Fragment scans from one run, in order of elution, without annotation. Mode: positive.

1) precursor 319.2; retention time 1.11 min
<peaks>
(73.7;8)
(133.1;8)
(154.9;7)
(163.0;100)
(164.0;8)
(181.0;49)
(184.0;7)
(199.0;8)
(231.0;8)
(241.0;66)
(242.0;9)
(259.0;10)
(317.2;8)
(319.2;14)
</peaks>

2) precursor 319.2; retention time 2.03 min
<peaks>
(157.5;8)
(158.0;8)
(163.0;100)
(164.0;8)
(165.0;15)
(181.0;44)
(199.0;12)
(231.1;8)
(239.2;9)
(241.0;60)
(243.0;8)
(281.4;8)
(281.9;12)
(319.2;47)
</peaks>

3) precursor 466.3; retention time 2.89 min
<peaks>
(64.1;8)
(133.1;10)
(209.1;9)
(213.2;9)
(319.2;12)
(337.3;12)
(412.3;100)
(413.3;32)
(414.3;9)
(430.3;73)
(431.3;21)
(432.3;9)
(448.3;34)
(466.3;14)
</peaks>

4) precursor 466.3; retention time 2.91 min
<peaks>
(121.1;11)
(145.1;14)
(209.1;16)
(225.2;11)
(295.2;15)
(318.2;12)
(320.2;16)
(337.3;20)
(338.3;17)
(412.3;100)
(414.3;12)
(430.3;67)
(448.3;32)
(466.3;14)
</peaks>

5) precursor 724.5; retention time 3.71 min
<peaks>
(217.7;5)
(297.0;5)
(404.2;5)
(430.8;5)
(435.5;5)
(436.5;5)
(437.2;100)
(438.1;5)
(438.2;32)
(439.2;13)
(440.2;5)
(488.8;4)
(495.8;6)
(675.4;6)
</peaks>

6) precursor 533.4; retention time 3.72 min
<peaks>
(310.2;18)
(376.8;10)
(384.2;10)
(398.0;10)
(404.4;9)
(422.9;12)
(437.2;11)
(438.2;13)
(438.5;10)
(442.5;10)
(442.6;9)
(507.3;10)
(533.1;9)
(533.3;100)
</peaks>

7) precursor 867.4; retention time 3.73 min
<peaks>
(299.1;8)
(303.1;8)
(437.2;16)
(453.2;100)
(454.2;35)
(455.2;18)
(517.7;8)
(614.4;7)
(670.7;9)
(679.8;10)
(711.2;9)
(773.6;9)
(798.8;7)
(806.7;9)
</peaks>

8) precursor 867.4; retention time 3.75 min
<peaks>
(272.5;3)
(305.1;3)
(343.4;3)
(345.5;4)
(438.2;3)
(453.2;100)
(454.2;24)
(455.2;21)
(456.2;3)
(457.1;3)
(705.8;3)
(735.3;3)
(778.0;4)
(841.5;4)
</peaks>

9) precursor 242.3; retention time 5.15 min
<peaks>
(50.2;8)
(101.2;8)
(124.4;7)
(127.1;7)
(163.0;11)
(168.8;8)
(175.9;7)
(181.0;11)
(187.1;7)
(204.1;7)
(214.7;6)
(226.2;7)
(239.9;7)
(242.3;100)
</peaks>

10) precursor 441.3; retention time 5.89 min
<peaks>
(89.1;11)
(240.4;9)
(275.3;9)
(325.2;9)
(330.9;9)
(363.9;10)
(367.2;10)
(383.0;9)
(404.6;9)
(426.8;9)
(433.0;9)
(438.3;10)
(439.2;10)
(441.3;100)
</peaks>

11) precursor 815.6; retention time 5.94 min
<peaks>
(134.0;5)
(292.9;5)
(298.9;6)
(312.9;5)
(572.3;6)
(644.7;5)
(657.3;6)
(660.2;6)
(694.7;5)
(720.7;5)
(729.4;5)
(744.4;5)
(805.0;6)
(815.5;100)
</peaks>

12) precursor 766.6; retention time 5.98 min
<peaks>
(133.1;37)
(175.1;39)
(559.7;43)
(585.0;41)
(612.7;36)
(615.0;45)
(618.2;43)
(631.7;38)
(633.2;44)
(650.3;37)
(656.7;36)
(674.8;45)
(704.1;38)
(766.5;100)
</peaks>

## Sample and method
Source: Cyanobacteria
MS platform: maXis
Preparation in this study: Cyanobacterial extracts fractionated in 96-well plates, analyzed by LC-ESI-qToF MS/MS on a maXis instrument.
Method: LC-ESI-qToF MS/MS, maXis
Study: Cyanobacteria
